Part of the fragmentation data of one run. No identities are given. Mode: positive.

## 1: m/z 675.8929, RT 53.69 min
[177.0827,7]
[221.1961,10]
[251.7693,8]
[265.1485,7]
[273.7926,10]
[327.9321,14]
[329.2247,11]
[350.0320,13]
[371.6641,8]
[568.9165,27]
[569.7881,27]
[623.1862,13]
[645.6995,9]
[667.2070,100]

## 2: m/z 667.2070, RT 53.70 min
[229.8359,15]
[273.8568,12]
[282.3311,13]
[285.0370,20]
[305.9067,32]
[327.9156,41]
[329.0043,15]
[349.6614,27]
[353.0849,11]
[371.4567,11]
[568.9581,100]
[569.5997,12]
[623.2960,31]
[645.0598,25]

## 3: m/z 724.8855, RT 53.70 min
[177.1803,15]
[221.1750,20]
[229.7895,15]
[251.7844,20]
[265.3044,16]
[273.7947,20]
[295.8433,19]
[354.9413,20]
[376.9435,13]
[590.8738,47]
[591.6776,43]
[694.7537,17]
[716.0375,100]
[716.8378,23]

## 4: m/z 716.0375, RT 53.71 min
[199.1562,16]
[229.7892,15]
[265.1689,18]
[273.6992,14]
[339.7657,13]
[376.8983,15]
[398.8238,22]
[470.7958,14]
[538.1121,19]
[550.6700,16]
[591.2031,100]
[594.7454,21]
[665.8181,13]
[695.3619,11]

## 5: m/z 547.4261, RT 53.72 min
[133.1238,100]
[177.1116,82]
[221.1418,42]
[265.1635,43]
[309.2717,48]
[327.2227,15]
[353.1621,42]
[397.3890,25]
[415.3195,22]
[441.2513,26]
[459.4060,59]
[503.3633,65]
[504.4366,14]
[529.2957,24]

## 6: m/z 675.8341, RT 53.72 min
[177.1636,9]
[221.2451,11]
[229.8359,8]
[265.2551,8]
[295.8837,7]
[327.7325,13]
[349.7585,10]
[371.9567,14]
[393.9609,7]
[569.2047,45]
[570.1474,7]
[623.1926,12]
[645.2647,12]
[667.2737,100]

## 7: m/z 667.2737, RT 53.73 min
[199.2564,23]
[229.7872,21]
[251.7188,24]
[265.2905,31]
[295.7887,21]
[309.2772,18]
[327.8890,34]
[329.1261,22]
[349.8659,55]
[371.9483,29]
[568.9522,100]
[569.5724,49]
[613.8639,18]
[623.1468,75]

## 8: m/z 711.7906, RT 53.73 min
[177.1931,14]
[221.1688,14]
[313.2576,14]
[341.9251,17]
[363.7545,12]
[385.8855,12]
[590.9487,37]
[591.6293,32]
[659.2776,18]
[681.3134,16]
[693.1816,17]
[694.4733,21]
[703.1724,100]
[704.2391,12]

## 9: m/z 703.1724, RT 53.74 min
[221.2095,26]
[251.7472,31]
[309.1769,24]
[319.7712,15]
[341.7860,17]
[342.4072,16]
[357.2878,12]
[385.8705,30]
[582.5526,19]
[591.0669,100]
[659.0566,17]
[672.9644,14]
[681.1932,56]
[683.5754,13]

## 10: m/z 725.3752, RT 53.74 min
[177.1090,10]
[221.2634,12]
[229.7926,10]
[251.8625,11]
[265.1422,8]
[339.3860,10]
[376.9693,9]
[383.2058,8]
[591.1006,50]
[592.0591,10]
[672.2330,11]
[694.1252,14]
[716.2311,100]
[717.2152,17]

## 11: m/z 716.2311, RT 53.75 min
[199.2438,12]
[251.8064,18]
[295.7410,13]
[353.3003,10]
[354.7078,11]
[376.6861,22]
[421.0480,11]
[471.5779,15]
[538.2827,14]
[550.6238,10]
[591.1965,100]
[663.1854,17]
[672.0590,14]
[672.6915,20]

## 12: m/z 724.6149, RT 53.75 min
[221.2148,25]
[229.8544,15]
[251.7424,21]
[265.2511,17]
[273.8456,23]
[376.9698,20]
[383.4414,16]
[398.8428,20]
[591.1041,100]
[672.3265,23]
[694.8318,21]
[707.4946,15]
[716.0319,61]
[716.7108,24]

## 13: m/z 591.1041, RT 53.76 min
[133.1077,75]
[177.1883,56]
[207.9409,44]
[221.2727,78]
[265.2094,76]
[344.0272,38]
[415.4202,36]
[516.5845,38]
[538.0532,59]
[547.3360,100]
[568.9276,77]
[569.8434,36]
[573.4119,38]
[582.4515,95]

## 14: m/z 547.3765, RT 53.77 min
[133.1320,100]
[175.1851,14]
[177.0502,82]
[221.2198,46]
[265.1809,41]
[309.2164,47]
[327.2316,14]
[353.2833,45]
[397.2586,26]
[415.3819,21]
[441.2578,25]
[459.3822,65]
[503.3846,65]
[529.3737,29]

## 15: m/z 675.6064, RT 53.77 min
[221.2325,15]
[229.8028,15]
[251.7344,17]
[327.7690,22]
[349.7660,18]
[371.9491,21]
[569.0976,76]
[570.0678,21]
[622.9474,13]
[623.6492,12]
[645.2023,25]
[658.7983,15]
[666.9971,100]
[667.6717,39]

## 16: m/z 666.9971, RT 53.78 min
[229.8433,33]
[243.2046,20]
[251.8002,31]
[265.1725,24]
[273.9341,27]
[285.2853,22]
[305.8901,19]
[327.7760,32]
[328.8121,19]
[371.8822,24]
[557.1397,29]
[568.9850,100]
[622.7128,48]
[645.3472,22]

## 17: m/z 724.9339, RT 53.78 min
[221.2380,17]
[265.1942,13]
[274.0754,10]
[339.3611,12]
[354.9562,13]
[377.0224,10]
[398.6560,11]
[591.0974,62]
[592.1995,10]
[663.1090,11]
[672.0573,11]
[694.8418,15]
[707.9447,10]
[716.2259,100]

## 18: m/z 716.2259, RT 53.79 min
[229.8619,30]
[376.8025,51]
[383.3992,24]
[398.9105,73]
[405.7934,34]
[420.9205,24]
[463.9982,36]
[550.8469,54]
[560.2243,27]
[591.0242,100]
[594.3779,26]
[619.2017,25]
[638.8322,24]
[647.4316,32]

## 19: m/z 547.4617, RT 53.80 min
[133.0802,100]
[177.2124,81]
[221.0997,46]
[265.2702,45]
[309.2038,44]
[327.2781,18]
[353.2821,47]
[397.2154,23]
[415.3399,16]
[441.4238,25]
[459.3047,60]
[503.4264,62]
[504.4828,16]
[529.3974,28]

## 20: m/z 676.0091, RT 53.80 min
[177.1884,10]
[221.1312,13]
[251.7735,11]
[273.8050,12]
[327.6772,11]
[349.9175,14]
[371.9563,12]
[569.1453,51]
[570.1492,12]
[623.1843,13]
[645.2597,15]
[658.3415,15]
[666.9602,100]
[667.6882,42]

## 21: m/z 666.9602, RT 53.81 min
[177.1317,19]
[221.2029,24]
[229.7873,37]
[251.8408,27]
[273.7112,27]
[305.8760,22]
[309.2912,21]
[327.8620,33]
[349.8080,18]
[371.8668,33]
[568.9460,100]
[569.7756,33]
[622.9406,30]
[645.2346,33]

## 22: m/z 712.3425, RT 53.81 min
[177.1962,5]
[221.1923,8]
[317.9165,6]
[342.0242,7]
[357.2001,7]
[363.9471,9]
[385.9482,6]
[590.8508,19]
[591.6026,16]
[659.1304,9]
[681.1927,9]
[694.5444,6]
[703.2210,100]
[704.2319,10]

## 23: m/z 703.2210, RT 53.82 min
[221.1189,22]
[229.9672,13]
[273.7281,13]
[319.8974,18]
[357.2790,14]
[363.8496,18]
[385.9803,39]
[408.0483,12]
[537.4576,16]
[568.9324,12]
[591.0802,100]
[649.9241,16]
[659.2497,40]
[680.8411,26]

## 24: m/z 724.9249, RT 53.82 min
[177.1528,18]
[221.2626,37]
[265.2379,23]
[273.7749,28]
[309.2116,18]
[339.3819,20]
[354.9758,25]
[376.8873,28]
[590.9924,62]
[591.6140,65]
[672.2142,29]
[694.3000,43]
[716.1161,100]
[716.8680,59]

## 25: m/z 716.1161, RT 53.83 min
[207.8670,22]
[221.2605,31]
[273.7506,25]
[295.7276,20]
[361.0312,23]
[376.7496,71]
[471.3423,47]
[486.5583,28]
[547.5727,21]
[582.3187,37]
[590.8687,100]
[591.5941,52]
[671.9501,36]
[694.0154,34]

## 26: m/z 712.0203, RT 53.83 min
[177.1095,15]
[221.1992,16]
[251.8093,12]
[342.0536,15]
[357.3584,14]
[363.9911,15]
[385.9477,14]
[591.2357,50]
[659.2514,14]
[681.3557,20]
[693.2499,14]
[694.2475,16]
[703.0184,100]
[703.7347,43]

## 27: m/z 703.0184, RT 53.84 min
[177.1555,17]
[221.1382,23]
[229.8697,24]
[251.7295,26]
[265.3259,21]
[273.9857,17]
[295.8208,24]
[317.7694,32]
[319.7855,22]
[342.0248,54]
[363.7846,27]
[385.8707,24]
[591.0195,100]
[681.1424,31]

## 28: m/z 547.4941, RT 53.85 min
[133.0782,100]
[177.1499,96]
[221.2029,44]
[265.1788,43]
[309.1922,40]
[327.2662,15]
[353.1970,38]
[397.2896,27]
[415.3271,19]
[441.2001,22]
[459.3811,69]
[503.3812,73]
[504.4341,15]
[529.2972,23]

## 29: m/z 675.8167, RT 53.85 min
[177.2251,8]
[229.8554,9]
[251.8765,10]
[265.2391,8]
[295.8510,9]
[327.9667,13]
[349.9048,13]
[568.9971,31]
[569.7780,22]
[623.0235,9]
[623.7601,8]
[645.1987,10]
[658.2510,10]
[667.1674,100]

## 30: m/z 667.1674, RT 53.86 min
[251.7217,14]
[265.2408,14]
[285.3295,25]
[295.8447,17]
[327.7817,25]
[329.2338,14]
[349.7419,11]
[371.8940,12]
[547.6190,12]
[560.2762,11]
[569.0956,100]
[623.1060,22]
[645.2826,27]
[656.0727,16]

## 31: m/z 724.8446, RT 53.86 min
[177.2020,15]
[221.2645,18]
[251.8028,17]
[265.1117,13]
[273.8617,18]
[309.2802,14]
[339.3252,15]
[376.7145,14]
[383.3378,15]
[398.9492,16]
[591.1668,83]
[672.2302,24]
[694.3152,22]
[716.2191,100]

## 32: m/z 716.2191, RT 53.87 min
[177.2067,20]
[229.8009,22]
[273.7940,41]
[295.6849,29]
[317.8635,16]
[339.6578,22]
[355.0189,22]
[376.7746,19]
[591.1588,100]
[594.8728,17]
[672.0857,18]
[694.2950,29]
[695.6204,17]
[696.5672,21]

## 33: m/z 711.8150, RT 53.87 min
[177.2294,13]
[221.0681,19]
[251.7954,15]
[265.2563,15]
[273.7369,13]
[341.7524,14]
[357.3030,16]
[363.8018,19]
[591.1813,59]
[659.2053,25]
[681.0704,15]
[694.2953,13]
[702.9968,100]
[703.7985,52]

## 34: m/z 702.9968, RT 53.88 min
[250.9821,15]
[265.2113,13]
[295.7535,12]
[313.1513,14]
[319.9606,15]
[341.9349,28]
[353.0504,13]
[357.1438,29]
[397.4046,17]
[407.8939,16]
[568.7228,14]
[591.0372,100]
[593.5638,13]
[659.0423,22]

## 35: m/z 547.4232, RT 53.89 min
[133.1128,100]
[177.1164,91]
[221.2412,41]
[265.1494,44]
[309.2894,45]
[327.2477,16]
[353.2766,38]
[371.3289,16]
[397.2130,24]
[415.3638,21]
[441.3154,27]
[459.3265,61]
[503.4067,58]
[529.4025,23]

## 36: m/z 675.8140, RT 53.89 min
[221.2092,12]
[251.8223,12]
[273.7466,13]
[285.3257,10]
[327.6882,16]
[349.9862,17]
[394.0171,10]
[569.1784,62]
[623.2801,18]
[645.1832,13]
[657.1855,9]
[658.7468,11]
[667.0719,100]
[667.7053,39]

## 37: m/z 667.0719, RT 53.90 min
[207.7887,14]
[221.2144,31]
[274.0860,20]
[282.2868,15]
[285.3094,20]
[295.8208,19]
[309.1280,14]
[327.7289,50]
[329.2246,19]
[350.0604,27]
[371.9529,30]
[569.0993,100]
[623.0148,35]
[645.2487,37]

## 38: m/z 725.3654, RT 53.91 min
[177.1501,15]
[221.1455,11]
[229.9141,9]
[265.2198,11]
[309.1942,9]
[353.2993,10]
[354.7512,10]
[377.0214,11]
[591.1782,63]
[672.2242,19]
[694.3350,17]
[707.8620,9]
[715.9764,100]
[716.7408,65]

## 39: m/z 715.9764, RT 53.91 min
[221.1295,34]
[229.7432,50]
[243.1708,13]
[265.2216,22]
[273.7528,22]
[295.7252,41]
[354.9649,26]
[376.4136,40]
[383.3995,16]
[397.3593,13]
[489.5726,14]
[591.1036,100]
[672.1227,34]
[694.0141,24]

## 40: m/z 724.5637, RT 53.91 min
[221.2191,40]
[229.7579,28]
[251.8758,24]
[265.2245,22]
[273.7334,21]
[354.9592,24]
[376.7831,23]
[398.9745,28]
[590.9074,58]
[591.6500,55]
[672.1536,30]
[694.3116,33]
[707.7654,23]
[716.1564,100]

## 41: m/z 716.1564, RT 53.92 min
[317.7402,26]
[331.9645,16]
[376.8730,25]
[397.3766,24]
[398.8517,33]
[399.4595,30]
[420.7680,56]
[442.0854,17]
[537.5380,17]
[582.5044,16]
[591.0936,100]
[591.9736,19]
[627.8850,20]
[647.0649,22]

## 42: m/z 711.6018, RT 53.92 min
[177.1284,16]
[221.2264,15]
[229.7937,15]
[251.9494,17]
[295.7964,15]
[313.3232,14]
[342.0375,21]
[357.3561,16]
[363.9689,25]
[385.9552,17]
[591.1608,65]
[658.9775,14]
[681.4125,23]
[703.2524,100]

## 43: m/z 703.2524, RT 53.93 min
[221.2268,21]
[251.7895,23]
[273.7335,38]
[295.8094,15]
[313.3658,27]
[317.8464,14]
[326.3320,17]
[341.8912,47]
[385.7381,13]
[590.9713,100]
[636.9508,19]
[649.8854,22]
[659.0762,21]
[681.3141,47]

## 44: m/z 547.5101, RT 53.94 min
[133.0964,100]
[177.1152,90]
[221.0812,46]
[265.1706,39]
[309.2603,47]
[353.2491,39]
[397.2587,24]
[415.3661,19]
[441.3255,25]
[459.3344,72]
[460.4517,15]
[503.4273,62]
[504.4455,17]
[529.4239,21]

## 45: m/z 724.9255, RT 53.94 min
[221.0881,24]
[265.2705,22]
[273.8988,20]
[295.7548,19]
[383.4109,16]
[398.6963,15]
[590.9339,55]
[591.6110,55]
[672.0469,16]
[672.7394,17]
[694.4095,25]
[707.6521,15]
[716.0002,100]
[716.7109,40]

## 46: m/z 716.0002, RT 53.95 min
[243.2058,36]
[250.9382,19]
[265.2372,14]
[355.0785,16]
[376.6830,24]
[398.8136,20]
[421.0281,17]
[471.5284,23]
[530.9738,13]
[591.1765,100]
[641.4527,21]
[663.8489,11]
[672.1786,14]
[693.9500,20]

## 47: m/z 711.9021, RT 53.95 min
[177.1946,10]
[221.1367,10]
[309.2321,8]
[313.3236,8]
[357.2256,9]
[363.9711,12]
[386.0474,13]
[407.8183,8]
[591.1800,35]
[659.2506,14]
[681.6368,11]
[694.8481,8]
[703.2230,100]
[704.1720,9]

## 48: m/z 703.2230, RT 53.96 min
[177.1795,25]
[229.7406,22]
[251.8137,21]
[265.3108,19]
[273.8229,29]
[326.3899,17]
[341.9115,40]
[363.9343,49]
[407.8375,23]
[568.6642,22]
[590.8558,100]
[650.0724,23]
[658.9250,20]
[681.1257,31]

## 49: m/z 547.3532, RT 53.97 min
[133.0753,100]
[177.1877,96]
[221.0785,46]
[265.2422,49]
[309.2611,51]
[353.3045,42]
[371.3892,16]
[397.4038,26]
[415.3502,23]
[441.2494,30]
[459.3525,70]
[503.4810,70]
[504.4650,16]
[529.1750,20]

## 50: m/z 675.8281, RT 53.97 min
[221.2675,15]
[295.8358,17]
[327.7327,14]
[349.9169,15]
[371.7927,16]
[393.7224,12]
[569.1069,61]
[570.1287,16]
[623.1187,18]
[656.1712,16]
[657.2060,17]
[658.2563,27]
[667.0732,100]
[667.7571,40]

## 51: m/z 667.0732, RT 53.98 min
[177.1301,33]
[251.8102,29]
[265.1320,26]
[305.8302,33]
[317.8533,25]
[327.8385,37]
[329.2388,25]
[349.9190,25]
[372.0252,35]
[568.9276,100]
[569.6103,36]
[623.1459,52]
[645.0708,35]
[656.3012,35]

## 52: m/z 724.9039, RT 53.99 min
[177.1217,14]
[221.2270,20]
[273.8531,14]
[295.7614,13]
[355.0930,15]
[383.4032,17]
[398.7486,15]
[590.9188,46]
[591.5375,24]
[592.1955,13]
[672.0363,13]
[672.7467,17]
[694.6988,17]
[716.2073,100]

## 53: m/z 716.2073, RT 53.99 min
[229.7857,32]
[251.7351,30]
[309.2797,21]
[354.7573,19]
[377.0330,23]
[399.2003,21]
[590.9127,56]
[591.7271,21]
[647.8035,28]
[663.8477,26]
[672.0022,41]
[682.8098,20]
[685.7715,21]
[694.2289,100]

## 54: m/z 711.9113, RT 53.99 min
[221.1911,18]
[251.7744,17]
[341.9636,16]
[357.2406,13]
[363.7465,16]
[386.0048,15]
[591.1685,61]
[592.1140,15]
[659.2696,18]
[681.3202,21]
[693.1968,15]
[694.2211,13]
[703.1137,100]
[703.7140,46]

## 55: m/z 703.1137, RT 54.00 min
[221.2709,45]
[273.8290,46]
[341.7744,28]
[357.4235,29]
[363.9678,65]
[385.7456,42]
[386.4525,30]
[407.8841,36]
[450.0024,29]
[590.8909,100]
[591.5898,32]
[659.0309,47]
[679.8744,30]
[680.9280,37]

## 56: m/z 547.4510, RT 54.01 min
[133.0577,100]
[177.1696,95]
[221.1025,49]
[265.2245,41]
[309.1899,49]
[327.3666,21]
[353.2688,39]
[371.3425,15]
[397.2968,26]
[415.4505,21]
[441.3901,26]
[459.2744,73]
[503.4184,73]
[529.3353,27]

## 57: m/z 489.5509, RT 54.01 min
[235.2219,10]
[277.1378,100]
[305.9757,12]
[320.7410,7]
[335.3573,15]
[394.3021,24]
[394.9469,19]
[400.0713,38]
[400.8352,7]
[472.2446,5]
[478.0822,52]
[479.0882,30]
[480.2628,5]
[481.2326,7]

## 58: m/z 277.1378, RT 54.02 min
[111.0240,8]
[217.0321,100]
[229.8596,70]
[247.3016,75]
[259.0093,15]

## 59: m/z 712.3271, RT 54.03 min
[177.2141,10]
[221.1920,12]
[229.8614,8]
[251.8021,12]
[265.2292,11]
[341.9231,13]
[357.3043,10]
[363.9376,10]
[591.1910,41]
[659.2530,11]
[681.3508,14]
[693.3761,9]
[703.0224,100]
[703.7022,63]

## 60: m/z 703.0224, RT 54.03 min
[251.7645,20]
[265.2607,13]
[273.8578,14]
[342.0412,27]
[357.2852,14]
[364.1003,31]
[385.8415,14]
[524.8067,15]
[568.6799,16]
[590.9528,100]
[591.8174,26]
[658.9666,29]
[659.8647,18]
[681.2477,50]

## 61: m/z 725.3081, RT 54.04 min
[221.1432,19]
[295.7432,11]
[339.3053,12]
[354.7079,12]
[377.0606,14]
[383.4368,11]
[398.9172,14]
[420.8401,11]
[591.1866,77]
[592.1496,14]
[672.3312,18]
[694.3810,15]
[715.9180,100]
[716.7601,68]

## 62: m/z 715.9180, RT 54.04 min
[282.2803,13]
[317.7010,12]
[326.3708,12]
[354.9430,15]
[376.8631,27]
[397.3189,14]
[398.8275,22]
[427.7505,15]
[504.0436,12]
[546.9550,17]
[591.0066,100]
[647.4517,11]
[672.0793,18]
[694.1392,23]

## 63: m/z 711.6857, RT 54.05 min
[177.1134,12]
[221.2358,17]
[273.7636,12]
[313.3439,11]
[341.9578,24]
[357.2793,17]
[363.9791,19]
[590.9405,43]
[591.6656,39]
[659.2521,26]
[681.2706,20]
[694.2762,11]
[702.8948,29]
[703.4960,100]

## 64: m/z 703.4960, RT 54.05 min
[177.1674,21]
[220.9648,30]
[229.9007,23]
[243.2065,28]
[313.3418,20]
[341.7989,34]
[357.2806,42]
[524.5672,22]
[577.3398,25]
[591.0072,100]
[621.4412,22]
[659.1282,40]
[681.0911,53]
[682.1793,24]

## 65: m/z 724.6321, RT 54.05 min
[177.1624,21]
[221.1241,27]
[229.8513,15]
[265.2199,20]
[339.1351,19]
[383.2657,17]
[399.0068,20]
[591.1866,100]
[672.2368,21]
[694.0318,20]
[694.7761,22]
[707.7862,17]
[716.0859,77]
[716.7220,30]

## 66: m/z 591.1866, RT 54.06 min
[177.1982,38]
[221.2670,100]
[229.7345,38]
[251.7704,38]
[295.8104,29]
[441.3479,22]
[480.8157,32]
[503.0363,41]
[538.5601,36]
[546.7528,28]
[569.0306,72]
[570.0038,24]
[582.3240,64]
[582.9423,32]

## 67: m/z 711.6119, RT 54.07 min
[221.1499,18]
[251.7292,18]
[273.8853,25]
[295.7865,20]
[341.9582,32]
[357.2383,18]
[363.9710,28]
[385.9498,21]
[590.8713,48]
[591.5954,35]
[659.2602,25]
[694.5305,19]
[703.0915,100]
[703.7881,37]

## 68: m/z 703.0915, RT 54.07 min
[229.8024,47]
[274.1121,35]
[341.8566,42]
[352.9468,20]
[357.2773,21]
[364.0888,29]
[385.8409,24]
[529.2382,19]
[539.7674,21]
[569.3482,20]
[590.8994,100]
[591.6955,22]
[659.0009,35]
[681.5294,35]

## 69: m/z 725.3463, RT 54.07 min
[221.2202,17]
[251.8713,21]
[265.2033,12]
[273.8007,27]
[339.3740,15]
[354.9950,13]
[376.9323,20]
[383.2693,16]
[590.9566,54]
[591.7013,34]
[672.0030,15]
[694.2344,17]
[716.0928,100]
[716.7508,48]

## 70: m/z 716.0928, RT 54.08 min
[177.1986,31]
[229.7904,32]
[251.7984,28]
[265.3148,15]
[309.2517,21]
[354.7844,26]
[383.3747,27]
[398.6520,17]
[591.0590,100]
[592.1581,17]
[672.2233,37]
[691.3995,15]
[693.7050,38]
[696.6371,16]

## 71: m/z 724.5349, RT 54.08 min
[177.0885,34]
[221.1461,32]
[229.8296,26]
[273.8801,46]
[295.8163,26]
[377.0438,27]
[383.4175,22]
[398.7098,37]
[590.8829,100]
[591.6655,80]
[672.2122,36]
[694.1133,28]
[715.6317,47]
[716.2675,96]

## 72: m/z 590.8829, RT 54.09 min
[133.0989,46]
[199.1211,28]
[229.8008,60]
[265.0939,30]
[274.0313,57]
[295.7749,57]
[317.8292,37]
[397.1093,18]
[432.3712,21]
[481.1995,44]
[546.9276,100]
[569.3660,66]
[582.3865,69]
[583.2926,32]

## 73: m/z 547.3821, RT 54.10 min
[133.1155,100]
[175.1361,13]
[177.1847,89]
[221.1176,42]
[265.1137,46]
[309.2784,50]
[327.3164,15]
[353.2271,37]
[397.2915,28]
[415.3294,18]
[441.2895,25]
[459.3583,64]
[503.3675,72]
[529.3956,22]

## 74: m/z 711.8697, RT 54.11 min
[177.1148,10]
[221.1146,10]
[265.2271,8]
[295.8227,10]
[313.3732,10]
[341.7691,8]
[357.2364,10]
[363.7394,10]
[591.1552,39]
[659.3060,11]
[681.7587,9]
[694.3462,10]
[703.2199,100]
[704.2022,9]

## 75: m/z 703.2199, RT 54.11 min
[177.0851,15]
[229.7796,19]
[251.9734,15]
[265.2751,30]
[273.7033,24]
[313.3846,13]
[353.2870,13]
[357.2502,22]
[363.8631,19]
[386.0246,20]
[582.1298,12]
[591.1010,100]
[659.1946,17]
[681.1516,57]

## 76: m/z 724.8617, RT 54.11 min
[177.0764,17]
[221.2039,21]
[251.9594,22]
[265.1590,15]
[273.8934,15]
[339.1747,14]
[340.0287,11]
[376.7561,11]
[591.0886,71]
[592.1659,18]
[672.1960,24]
[694.2311,17]
[715.1865,11]
[716.2751,100]

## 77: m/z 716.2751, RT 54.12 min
[229.8382,19]
[317.6808,20]
[326.2105,15]
[353.2874,17]
[354.9839,16]
[449.7207,19]
[533.5455,13]
[546.9727,27]
[568.8943,29]
[591.0041,100]
[591.8029,18]
[653.4293,12]
[672.4500,21]
[703.7551,11]

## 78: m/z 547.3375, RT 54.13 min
[133.1219,100]
[177.1227,83]
[221.2428,39]
[265.2191,42]
[283.2896,14]
[309.1996,45]
[353.2447,36]
[397.2211,28]
[415.2602,18]
[441.3311,26]
[459.3628,58]
[460.4612,15]
[503.3952,60]
[529.4612,25]

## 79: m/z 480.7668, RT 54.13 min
[221.2756,4]
[251.8230,4]
[306.0046,5]
[341.9394,8]
[385.9320,4]
[394.4163,38]
[395.1744,7]
[400.2127,28]
[469.2640,100]
[470.5279,8]
[474.8374,10]

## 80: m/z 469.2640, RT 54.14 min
[133.1280,35]
[241.7319,30]
[265.2635,64]
[270.8663,100]
[285.7293,81]
[309.1631,31]
[314.8233,27]
[319.7211,60]
[341.9295,66]
[359.1576,45]
[363.7712,46]
[364.4207,26]
[374.9914,38]
[459.1539,56]

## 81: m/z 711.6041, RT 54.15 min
[177.1483,11]
[221.2461,14]
[251.7378,14]
[265.1936,13]
[313.3560,15]
[341.9396,16]
[363.9668,18]
[385.8286,11]
[590.9519,40]
[591.7032,39]
[658.9785,11]
[659.6963,13]
[681.1656,17]
[703.2039,100]

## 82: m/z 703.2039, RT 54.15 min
[177.1927,45]
[265.2392,35]
[273.7073,47]
[295.1466,25]
[295.8398,26]
[309.2127,32]
[341.8246,46]
[363.7745,39]
[364.4072,40]
[385.9514,65]
[591.1039,90]
[659.2591,41]
[672.4549,26]
[681.3736,100]

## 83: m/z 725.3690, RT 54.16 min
[177.1755,11]
[221.2608,14]
[251.8053,15]
[273.8314,11]
[377.0048,12]
[398.6640,9]
[591.1740,51]
[592.1382,9]
[672.8476,10]
[694.2541,14]
[707.7278,9]
[715.4479,18]
[716.2807,100]
[717.2702,10]

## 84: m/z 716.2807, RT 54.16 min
[199.2145,13]
[221.2717,23]
[229.8282,36]
[265.2508,17]
[295.7562,17]
[339.9155,22]
[355.0133,21]
[376.7878,21]
[383.0638,25]
[591.0064,100]
[591.6623,16]
[650.7708,16]
[671.9116,36]
[693.9762,21]

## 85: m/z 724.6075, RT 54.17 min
[177.0834,18]
[221.2312,32]
[273.7993,27]
[309.1751,18]
[339.3365,25]
[377.0016,24]
[383.3394,21]
[398.7247,22]
[590.9841,75]
[591.6341,60]
[672.9913,20]
[694.2292,32]
[707.7183,19]
[716.3148,100]

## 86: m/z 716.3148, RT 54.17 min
[221.2668,26]
[229.7419,15]
[295.6811,25]
[309.3588,15]
[441.3621,14]
[550.4400,14]
[569.2117,15]
[591.1525,100]
[603.0304,16]
[639.8354,13]
[672.2385,50]
[691.5089,18]
[694.0038,17]
[705.5660,13]

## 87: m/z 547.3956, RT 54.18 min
[133.1431,100]
[175.2090,16]
[177.1779,87]
[221.1661,46]
[265.2319,41]
[309.2404,43]
[353.2878,40]
[397.3070,24]
[415.3175,20]
[441.2954,23]
[459.4001,60]
[503.3148,59]
[504.4073,17]
[529.3580,22]

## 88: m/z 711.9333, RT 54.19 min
[221.2733,12]
[229.8019,8]
[251.8192,8]
[265.1338,7]
[313.2538,7]
[342.0359,15]
[357.1661,7]
[363.9118,10]
[385.9596,9]
[591.0959,38]
[659.0032,8]
[659.8032,8]
[681.3348,12]
[703.2987,100]

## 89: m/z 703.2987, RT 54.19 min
[177.1510,20]
[221.2707,41]
[273.8102,28]
[357.3571,36]
[363.7878,17]
[386.0437,38]
[428.2616,19]
[493.8744,17]
[591.1187,100]
[591.9051,25]
[637.5496,19]
[659.1846,26]
[680.9263,27]
[681.6062,18]

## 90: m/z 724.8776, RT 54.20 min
[177.1361,19]
[221.2453,21]
[229.7542,17]
[251.9154,17]
[273.8052,24]
[309.2618,13]
[355.0287,14]
[383.2210,14]
[591.1565,84]
[592.0945,14]
[671.9946,14]
[694.1819,22]
[715.2499,13]
[716.2249,100]

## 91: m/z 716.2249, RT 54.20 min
[265.0527,16]
[282.1916,13]
[354.8661,15]
[397.3863,21]
[427.9652,17]
[533.4260,15]
[590.6844,32]
[591.3334,100]
[619.1647,21]
[640.7540,14]
[672.2680,39]
[693.5010,17]
[694.1818,21]
[696.6285,16]

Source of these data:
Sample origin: Natrarchaeobius haloalkaliphilus
Acquired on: LTQ XL
Material: archaeal biomass lipid extract
Setting: hypersaline lake isolate
Study: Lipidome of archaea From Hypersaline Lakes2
